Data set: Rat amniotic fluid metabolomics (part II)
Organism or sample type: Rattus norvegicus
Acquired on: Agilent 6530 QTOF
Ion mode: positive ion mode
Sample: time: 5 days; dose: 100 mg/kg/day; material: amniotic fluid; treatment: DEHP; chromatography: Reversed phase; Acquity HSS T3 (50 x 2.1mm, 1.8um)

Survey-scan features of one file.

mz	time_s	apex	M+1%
304.944	1437	2.5e3	-
170.992	1437	2.0e3	-
161.972	1438	2.9e3	-
117.957	1438	2.3e3	-
343.196	1438	2.3e3	-
882.760	1438	2.1e3	-
178.954	1438	1.9e3	-
211.934	1438	1.8e3	-
409.755	1438	5.8e3	50
780.555	1438	4.2e3	49
318.946	1438	2.0e3	-
127.963	1439	9.7e3	-
927.741	1439	8.6e3	71
853.725	1439	4.5e3	64
445.369	1439	2.7e3	-
485.361	1439	2.6e3	52
191.021	1439	2.3e3	-
558.485	1439	2.2e3	-
305.018	1440	2.2e3	-
749.572	1440	1.8e3	-
802.535	1440	6.0e3	57
785.522	1441	5.1e3	65
408.240	1441	3.1e3	-
407.766	1441	2.7e3	-
798.536	1441	8.0e3	67
778.532	1441	6.7e3	61
776.576	1441	2.9e3	-
399.766	1441	2.5e3	-
408.733	1441	2.1e3	-
401.764	1442	9.3e3	52
756.545	1442	8.9e3	78
381.251	1442	6.6e3	50
805.504	1442	6.5e3	55
494.684	1442	5.7e3	89
731.534	1442	5.6e3	71
777.515	1442	5.1e3	-
373.262	1442	4.7e3	40
788.026	1442	4.0e3	-
808.546	1442	3.2e3	-
741.531	1442	3.1e3	-
855.521	1442	3.0e3	68
752.033	1442	2.6e3	56
379.254	1442	2.4e3	-
423.240	1442	2.2e3	-
759.043	1442	2.0e3	54
809.536	1442	1.9e3	-
501.353	1442	1.9e3	64
744.206	1442	1.9e3	160
783.022	1442	1.8e3	70
382.248	1442	1.8e3	-
104.107	1442	1.8e3	-
383.789	1442	1.8e3	60
783.517	1442	8.0e3	61
790.531	1442	4.0e3	55
742.531	1442	2.7e3	64
786.040	1442	2.6e3	-
781.539	1442	2.3e3	-
409.228	1442	2.2e3	-
399.763	1442	2.0e3	-
830.558	1443	9.2e3	56
400.252	1443	2.2e3	-
752.526	1443	5.1e3	40
724.564	1444	8.3e3	-
434.761	1444	4.3e3	62
128.979	1444	2.2e3	-
437.359	1445	1.9e3	-
127.956	1445	9.3e3	-
127.980	1445	6.0e3	-
151.036	1445	1.8e3	-
724.027	1446	2.2e3	-
828.551	1446	9.7e3	50
796.508	1446	7.0e3	46
422.761	1446	5.8e3	74
806.567	1446	4.6e3	53
786.486	1446	4.3e3	-
437.726	1446	3.2e3	55
381.734	1447	3.6e3	-
736.569	1447	3.0e3	69
133.968	1447	2.3e3	-
450.304	1447	2.2e3	-
424.730	1447	2.1e3	70
398.255	1447	1.8e3	-
907.771	1447	3.9e3	-
929.748	1448	2.4e3	44
779.544	1448	2.0e3	-
877.726	1448	3.9e3	-
397.755	1448	2.9e3	-
290.932	1448	2.1e3	-
146.958	1449	3.6e3	-
698.585	1449	2.4e3	-
304.943	1449	2.4e3	-
928.745	1449	6.0e3	-
272.947	1449	3.1e3	-
178.950	1449	2.1e3	-
395.229	1449	2.0e3	-
453.338	1449	1.9e3	-
211.935	1449	1.8e3	-
438.348	1450	8.2e3	30
751.569	1450	6.6e3	51
367.335	1450	4.3e3	37
853.723	1450	4.2e3	-
416.364	1450	3.8e3	34
360.324	1450	3.3e3	32
415.357	1450	3.1e3	-
229.944	1450	2.8e3	-
305.015	1450	2.5e3	-
453.335	1450	1.9e3	-
481.403	1450	4.1e3	37
711.554	1450	3.9e3	65
445.371	1450	3.1e3	44
304.261	1450	2.2e3	-
128.976	1450	2.1e3	-
157.083	1450	1.9e3	-
927.741	1451	8.6e3	-
295.194	1451	2.8e3	-
309.208	1451	2.6e3	-
318.943	1451	2.2e3	-
336.222	1451	2.0e3	-
117.960	1451	2.0e3	-
185.109	1451	5.6e3	-
485.360	1451	4.4e3	36
445.367	1451	3.4e3	40
908.776	1451	2.7e3	-
878.726	1451	2.5e3	50
429.371	1452	3.6e3	34
161.970	1452	2.6e3	-
852.711	1452	2.0e3	-
469.366	1452	9.1e3	34
395.235	1453	3.3e3	-
824.592	1453	6.0e3	-
437.736	1453	3.0e3	58
752.029	1453	2.8e3	33
170.991	1453	1.9e3	-
822.523	1454	9.4e3	61
812.498	1454	7.8e3	-
816.515	1454	4.8e3	57
394.742	1454	4.5e3	-
814.502	1454	3.8e3	47
205.988	1454	2.4e3	-
908.478	1454	1.8e3	-
450.733	1454	4.3e3	53
738.044	1454	3.8e3	108
741.051	1454	2.9e3	94
856.568	1454	2.2e3	-
395.741	1454	2.1e3	-
789.541	1455	3.8e3	-
414.249	1455	3.1e3	50
381.258	1455	2.9e3	39
834.484	1455	2.9e3	58
785.533	1455	2.7e3	70
311.153	1455	2.1e3	-
857.557	1455	1.9e3	48
779.529	1455	1.8e3	-
127.964	1456	9.6e3	-
791.543	1456	3.0e3	73
788.535	1456	2.0e3	84
387.752	1456	1.8e3	-
896.538	1456	3.5e3	65
764.528	1456	1.8e3	-
739.575	1457	8.0e3	45
886.510	1457	2.8e3	-
718.608	1457	2.6e3	37
378.272	1457	5.3e3	50
384.337	1457	3.6e3	-
383.332	1457	2.4e3	-
367.335	1458	7.0e3	31
717.594	1458	4.5e3	-
365.318	1458	3.9e3	-
367.337	1458	6.4e3	34
854.721	1458	1.8e3	-
776.539	1459	1.8e3	-
779.543	1459	2.6e3	84
389.739	1459	2.1e3	69
182.972	1460	3.6e3	-
97.967	1460	1.8e3	-
462.743	1460	4.1e3	53
420.748	1460	3.4e3	55
876.474	1460	2.9e3	55
412.264	1460	2.5e3	-
740.547	1460	2.2e3	62
577.288	1460	2.1e3	-
418.750	1460	1.8e3	-
866.522	1461	9.3e3	49
419.749	1461	6.8e3	51
361.168	1461	6.2e3	23
462.740	1461	4.6e3	47
810.534	1461	4.5e3	80
874.513	1461	4.2e3	-
835.534	1461	2.5e3	95
875.499	1461	2.2e3	-
820.533	1461	2.0e3	64
869.527	1461	1.8e3	-
475.742	1461	6.5e3	52
884.497	1461	5.8e3	55
591.263	1461	4.3e3	46
856.516	1461	3.4e3	64
412.760	1461	2.7e3	-
343.197	1461	2.6e3	-
470.727	1461	2.2e3	52
934.497	1461	2.2e3	-
